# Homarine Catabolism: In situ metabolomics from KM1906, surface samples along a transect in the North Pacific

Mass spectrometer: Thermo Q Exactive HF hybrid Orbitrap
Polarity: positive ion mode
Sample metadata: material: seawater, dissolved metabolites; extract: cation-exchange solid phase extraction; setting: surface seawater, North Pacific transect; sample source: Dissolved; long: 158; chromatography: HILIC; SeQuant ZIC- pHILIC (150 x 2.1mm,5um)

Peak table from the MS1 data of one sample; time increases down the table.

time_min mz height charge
9.76 353.906 1.8e4 -
9.77 187.144 3.7e4 -
9.77 179.074 3.2e4 -
9.77 193.095 3.1e4 -
9.77 256.059 2.4e4 -
9.77 123.117 2.1e4 -
9.77 109.065 1.6e4 -
9.77 89.060 1.5e4 -
9.77 273.145 1.5e4 -
9.77 154.059 1.5e4 -
9.79 73.077 6.8e4 -
9.79 60.058 5.0e4 -
9.79 228.123 2.6e4 -
9.79 244.060 2.0e4 -
9.79 158.081 1.9e4 -
9.79 130.134 1.6e4 -
9.79 185.154 1.5e4 -
9.81 63.027 5.5e4 -
9.81 178.107 3.6e4 -
9.81 227.279 2.0e4 -
9.81 384.358 1.7e4 -
9.81 360.324 1.6e4 -
9.82 226.035 2.0e4 -
9.82 416.373 2.0e4 -
9.82 158.096 1.8e4 -
9.82 274.932 1.8e4 -
9.82 124.040 1.8e4 -
9.84 188.027 2.0e4 -
9.84 96.033 1.9e4 -
9.84 332.185 1.9e4 -
9.84 188.092 1.8e4 -
9.84 268.249 1.6e4 -
9.84 246.133 1.5e4 -
9.85 417.847 1.5e4 -
9.87 196.060 3.6e4 -
9.87 140.107 1.8e4 -
9.87 198.128 1.8e4 -
9.87 275.104 1.7e4 -
9.88 143.045 4.3e4 -
9.88 282.030 2.3e4 -
9.88 186.197 2.1e4 -
9.88 182.081 1.7e4 -
9.88 123.067 1.5e4 -
9.88 271.129 1.5e4 -
9.88 161.092 1.4e4 -
9.90 142.086 1.8e4 -
9.90 136.112 1.6e4 -
9.91 160.133 5.1e4 -
9.91 288.289 2.1e4 -
9.93 128.071 1.5e4 -
9.94 144.081 1.8e4 -
9.94 155.054 1.7e4 -
9.94 115.087 1.4e4 -
9.96 151.097 2.4e4 -
9.96 101.079 1.5e4 -
9.96 291.068 1.4e4 -
9.97 154.050 6.1e4 -
9.97 224.113 3.1e4 -
9.97 314.147 2.2e4 -
9.97 218.139 2.1e4 -
9.97 147.080 1.6e4 -
10.01 285.200 1.5e4 -
10.02 122.060 1.8e4 -
10.02 131.081 1.6e4 -
10.02 188.103 1.6e4 -
10.02 147.076 1.6e4 -
10.02 73.040 1.6e4 -
10.02 198.128 1.5e4 -
10.04 239.026 3.0e4 -
10.04 139.112 2.0e4 -
10.04 106.075 1.9e4 -
10.04 108.045 1.8e4 -
10.04 329.134 1.6e4 -
10.04 211.071 1.5e4 -
10.04 422.869 1.5e4 -
10.04 126.091 1.5e4 -
10.05 214.984 2.5e4 -
10.05 92.071 1.6e4 -
10.05 136.039 1.5e4 -
10.05 155.118 1.5e4 -
10.07 234.133 1.8e4 -
10.08 257.036 3.1e4 -
10.08 199.045 2.4e4 -
10.08 105.068 1.9e4 -
10.08 127.112 1.7e4 -
10.10 156.051 1.6e4 -
10.10 447.347 1.6e4 -
10.10 284.295 1.4e4 -
10.11 136.076 1.7e4 -
10.11 243.109 1.5e4 -
10.13 205.068 4.0e4 -
10.15 256.165 1.9e4 -
10.15 470.938 1.6e4 -
10.16 257.153 1.8e4 -
10.18 162.076 4.4e4 -
10.18 98.060 2.2e4 -
10.18 318.896 1.8e4 -
10.18 170.118 1.6e4 -
10.18 129.077 1.6e4 -
10.18 129.091 1.5e4 -
10.19 114.066 2.1e4 -
10.19 109.065 1.8e4 -
10.19 211.097 1.8e4 -
10.19 398.913 1.7e4 -
10.21 141.955 4.8e4 -
10.21 195.076 4.6e4 -
10.21 136.062 1.6e4 -
10.21 157.122 1.5e4 -
10.22 102.067 1.8e4 -
10.22 157.028 1.6e4 -
10.22 378.905 1.5e4 -
10.26 71.050 1.7e4 -
10.27 159.076 2.8e4 -
10.27 680.480 2.2e4 -
10.27 422.869 1.7e4 -
10.27 160.097 1.7e4 -
10.27 367.072 1.6e4 -
10.27 268.249 1.5e4 -
10.29 164.092 7.7e4 -
10.29 236.073 6.8e4 -
10.29 73.085 1.9e4 -
10.29 110.060 1.7e4 -
10.29 146.092 1.6e4 -
10.29 160.982 1.5e4 -
10.30 86.097 1.8e4 -
10.30 107.061 1.8e4 -
10.30 118.998 1.6e4 -
10.30 124.040 1.5e4 -
10.32 164.029 1.8e4 -
10.32 498.796 1.8e4 -
10.32 304.900 1.8e4 -
10.32 126.091 1.7e4 -
10.32 366.109 1.6e4 -
10.32 66.035 1.6e4 -
10.32 73.040 1.5e4 -
10.33 335.978 5.1e4 -
10.33 196.975 2.4e4 -
10.33 188.128 2.4e4 -
10.33 288.290 1.8e4 -
10.33 356.280 1.5e4 -
10.35 134.081 6.8e4 -
10.35 256.165 2.3e4 -
10.35 223.038 2.2e4 -
10.35 358.877 2.0e4 -
10.35 211.071 1.7e4 -
10.35 313.176 1.7e4 -
10.35 122.071 1.6e4 -
10.35 536.781 1.6e4 -
10.35 436.342 1.5e4 -
10.35 272.143 1.5e4 -
10.35 322.867 1.4e4 -
10.36 267.002 2.9e4 -
10.36 203.103 2.9e4 -
10.36 160.181 1.7e4 -
10.36 417.847 1.5e4 -
10.36 360.852 1.5e4 -
10.38 245.020 2.6e4 -
10.38 170.154 1.9e4 -
10.38 476.814 1.9e4 -
10.38 420.332 1.8e4 -
10.38 128.071 1.7e4 -
10.38 209.154 1.7e4 -
10.38 147.080 1.5e4 -
10.38 128.082 1.5e4 -
10.38 332.185 1.4e4 -
10.41 169.086 1.9e4 -
10.41 106.075 1.6e4 -
10.41 173.128 1.5e4 -
10.41 111.044 1.4e4 -
10.43 60.058 5.3e4 -
10.43 227.276 1.8e4 -
10.43 125.038 1.6e4 -
10.44 104.107 5.5e4 -
10.44 368.097 1.7e4 -
10.44 353.266 1.7e4 -
10.44 146.081 1.6e4 -
10.44 230.175 1.5e4 -
10.46 115.087 1.9e4 -
10.46 157.097 1.6e4 -
10.46 99.067 1.5e4 -
10.47 77.039 2.6e4 -
10.47 73.065 1.6e4 -
10.49 188.027 1.8e4 -
10.49 360.180 1.7e4 -
10.49 294.877 1.7e4 -
10.49 381.298 1.5e4 -
10.50 176.128 3.2e4 -
10.52 250.128 2.3e4 -
10.52 392.960 2.1e4 -
10.52 137.082 1.7e4 -
10.52 246.099 1.5e4 -
10.55 126.053 2.8e4 -
10.57 60.058 5.7e4 -
10.57 115.050 1.6e4 -
10.57 130.065 1.5e4 -
10.58 176.007 1.6e4 -
10.58 149.117 1.5e4 -
10.60 214.003 4.7e4 -
10.61 171.073 3.9e4 -
10.61 215.037 2.9e4 -
10.61 189.087 2.3e4 -
10.61 279.975 2.0e4 -
10.61 369.958 2.0e4 -
10.61 607.905 1.8e4 -
10.61 189.985 1.8e4 -
10.61 123.081 1.5e4 -
10.61 447.979 1.5e4 -
10.63 529.928 2.3e4 -
10.63 210.076 1.7e4 -
10.63 192.123 1.6e4 -
10.64 147.074 2.3e4 -
10.64 385.099 1.7e4 -
10.66 155.118 1.7e4 -
10.68 128.107 1.7e4 -
10.68 154.086 1.5e4 -
10.68 303.051 1.5e4 -
10.69 325.033 2.0e4 -
10.71 234.134 1.9e4 -
10.71 476.891 1.6e4 -
10.71 109.065 1.5e4 -
10.72 129.041 2.5e4 -
10.72 118.998 1.8e4 -
10.72 89.060 1.8e4 -
10.72 217.004 1.7e4 -
10.72 209.154 1.7e4 -
10.74 179.064 1.7e4 -
10.74 243.207 1.5e4 -
10.74 204.123 1.5e4 -
10.75 252.144 7.6e4 -
10.75 202.144 1.6e4 -
10.75 230.077 1.5e4 -
10.75 185.154 1.5e4 -
10.77 96.056 2.6e4 -
10.78 158.118 2.0e4 -
10.78 193.134 1.6e4 -
10.80 162.984 2.3e4 -
10.80 123.067 2.0e4 -
10.82 98.060 1.9e4 -
10.82 86.097 1.9e4 -
10.82 151.097 1.7e4 -
10.82 210.196 1.5e4 -
10.82 146.092 1.5e4 -
10.83 368.098 1.8e4 -
10.83 162.076 1.7e4 -
10.83 288.290 1.7e4 -
10.83 116.127 1.5e4 -
10.85 366.373 1.5e4 -
10.86 171.051 5.5e4 -
10.86 216.096 3.6e4 -
10.86 134.100 3.3e4 -
10.86 360.852 1.6e4 -
10.86 105.070 1.5e4 -
10.88 132.066 4.4e4 -
10.88 73.065 1.5e4 -
10.88 248.163 1.4e4 -
10.89 156.077 7.0e4 -
10.89 343.054 4.0e4 -
10.89 556.842 3.4e4 -
10.89 212.040 1.9e4 -
10.89 124.041 1.6e4 -
10.89 416.373 1.6e4 -
10.89 230.175 1.5e4 -
10.91 177.030 3.6e4 -
10.91 252.046 1.8e4 -
10.92 552.871 4.2e4 1
10.92 332.985 2.7e4 -
10.92 574.853 2.2e4 -
10.92 211.097 2.2e4 -
10.92 630.848 1.9e4 -
10.92 284.295 1.7e4 -
10.92 225.087 1.6e4 -
10.94 218.045 6.5e4 -
10.94 179.056 1.8e4 -
10.94 384.403 1.8e4 -
10.94 197.154 1.6e4 -
10.94 243.002 1.5e4 -
10.94 99.067 1.5e4 -
10.94 159.065 1.4e4 -
10.96 245.113 5.2e4 -
10.96 130.123 1.8e4 -
10.96 134.019 1.6e4 -
10.97 93.045 2.4e4 -
10.97 212.165 1.5e4 -
10.99 133.080 6.1e4 -
10.99 213.074 2.0e4 -
10.99 114.066 1.9e4 -
10.99 452.881 1.6e4 -
10.99 186.952 1.6e4 -
10.99 166.064 1.5e4 -
10.99 234.040 1.5e4 -
11.00 243.109 2.6e4 -
11.02 210.196 1.5e4 -
11.03 416.847 5.7e4 -
11.03 360.324 2.0e4 -
11.03 128.107 1.5e4 -
11.05 139.050 1.8e4 -
11.05 220.925 1.7e4 -
11.05 106.972 1.6e4 -
11.05 378.905 1.6e4 -
11.05 89.060 1.6e4 -
11.05 140.143 1.4e4 -
11.06 192.138 1.7e4 -
11.06 447.347 1.5e4 -
11.08 304.899 2.0e4 -
11.08 321.914 1.4e4 -
11.10 476.814 2.5e4 -
11.10 198.149 1.8e4 -
11.10 124.041 1.6e4 -
11.10 458.804 1.5e4 -
11.11 384.358 1.8e4 -
11.13 151.062 5.9e4 -
11.13 360.150 2.8e4 -
11.13 169.086 1.7e4 -
11.13 140.021 1.7e4 -
11.13 413.872 1.7e4 -
11.14 129.066 3.6e4 -
11.14 282.118 2.5e4 -
11.14 294.877 2.0e4 -
11.14 460.854 1.9e4 -
11.14 316.954 1.9e4 -
11.14 418.844 1.7e4 -
11.14 547.915 1.6e4 -
11.14 217.004 1.5e4 -
11.16 206.102 5.1e4 -
11.16 274.932 2.9e4 -
11.16 396.395 2.2e4 -
11.16 172.097 2.0e4 -
11.16 274.894 1.6e4 -
11.17 360.180 1.8e4 -
11.19 92.071 1.7e4 -
11.19 216.067 1.5e4 -
11.21 139.027 5.1e4 -
11.21 210.998 3.8e4 -
11.21 194.045 3.5e4 -
11.21 169.058 3.0e4 -
11.21 392.960 1.9e4 -
11.21 476.891 1.9e4 -
11.22 84.045 3.2e4 -
11.22 398.913 1.9e4 -
11.24 120.066 3.0e4 -
11.24 66.035 1.6e4 -
11.25 161.009 2.6e4 -
11.25 161.092 1.5e4 -
11.27 107.061 3.7e4 -
11.27 204.087 2.8e4 -
11.27 106.065 2.6e4 -
11.27 369.135 2.1e4 -
11.27 209.154 1.7e4 -
11.27 101.079 1.4e4 -
11.28 97.040 7.1e4 -
11.28 85.051 6.1e4 -
11.28 123.055 4.2e4 -
11.28 133.061 4.2e4 -
11.28 86.097 2.6e4 -
11.28 155.118 2.2e4 -
11.28 84.081 1.7e4 -
11.28 157.097 1.6e4 -
11.28 108.045 1.5e4 -
11.30 69.045 4.3e4 -
11.30 183.160 3.2e4 -
11.30 97.051 2.2e4 -
11.30 144.081 1.9e4 -
11.30 319.930 1.9e4 -
11.30 120.081 1.8e4 -
11.30 140.107 1.8e4 -
11.30 136.062 1.7e4 -
11.30 185.117 1.7e4 -
11.30 261.143 1.6e4 -
11.30 210.196 1.6e4 -
11.30 135.067 1.5e4 -
11.30 121.029 1.5e4 -
11.30 158.081 1.5e4 -
11.31 120.056 5.5e4 -
11.31 333.129 2.6e4 -
11.31 122.060 1.9e4 -
11.31 252.046 1.7e4 -
11.31 183.102 1.7e4 -
11.33 396.395 2.4e4 -
11.33 109.065 1.6e4 -
11.33 122.027 1.5e4 -
11.33 381.297 1.5e4 -
11.33 228.105 1.4e4 -
11.34 73.040 2.4e4 -
11.34 153.077 1.7e4 -
11.34 150.128 1.6e4 -
11.36 155.043 3.7e4 -
11.36 420.332 2.7e4 -
11.36 430.996 2.5e4 -
11.36 368.097 2.0e4 -
11.36 124.040 1.8e4 -
11.36 99.067 1.8e4 -
11.36 140.143 1.7e4 -
11.36 170.154 1.5e4 -
11.36 510.011 1.5e4 -
11.38 656.949 2.1e4 -
11.38 195.088 1.8e4 -
11.38 712.944 1.7e4 -
11.38 193.134 1.6e4 -
11.39 634.966 3.2e4 -
11.39 227.273 1.9e4 -
